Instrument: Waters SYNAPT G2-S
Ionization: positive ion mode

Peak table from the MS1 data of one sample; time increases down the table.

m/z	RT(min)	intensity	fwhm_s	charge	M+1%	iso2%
929.792	19.27	5.4e3	15	-	-	-
955.809	19.27	5.2e3	17	-	-	-
893.699	19.27	4.9e3	19	-	-	-
983.840	19.27	4.3e3	11	-	-	-
817.666	19.31	1.4e4	85	1	46	-
846.701	19.31	9.8e3	64	-	-	-
827.653	19.31	9.8e3	85	1	60	-
899.742	19.31	9.7e3	70	1	52	-
830.672	19.31	9.7e3	77	-	-	-
791.559	19.31	8.8e3	21	2	70	-
801.638	19.31	8.6e3	73	-	-	-
623.387	19.31	7.7e3	47	2	60	-
645.400	19.31	7.3e3	29	-	-	-
896.719	19.31	6.5e3	51	-	-	-
133.086	19.31	6.4e3	73	-	-	-
881.700	19.31	6.4e3	23	-	-	-
704.510	19.31	6.4e3	62	-	-	-
393.209	19.31	6.1e3	32	-	-	-
839.652	19.31	6.1e3	21	-	-	-
813.573	19.31	6.1e3	15	-	-	-
787.621	19.31	5.9e3	38	-	-	-
740.464	19.31	5.4e3	19	-	-	-
696.438	19.31	5.4e3	21	-	-	-
853.668	19.31	5.2e3	21	-	-	-
916.569	19.31	5.1e3	10	-	-	-
784.490	19.31	5.0e3	17	-	-	-
471.288	19.31	4.5e3	14	-	-	-
390.314	19.31	4.1e3	23	-	-	-
503.311	19.34	7.3e3	43	-	-	-
667.414	19.34	7.1e3	23	2	60	-
667.980	19.34	6.6e3	66	-	-	-
777.544	19.34	5.6e3	17	2	77	-
828.517	19.34	5.1e3	12	-	-	-
872.542	19.34	4.9e3	15	-	-	-
960.596	19.34	4.8e3	12	-	-	-
437.236	19.34	4.5e3	24	-	-	-
1004.623	19.34	4.1e3	12	-	-	-
689.928	19.34	3.9e3	14	-	-	-
690.496	19.34	3.6e3	15	-	-	-
711.942	19.34	2.9e3	10	-	-	-
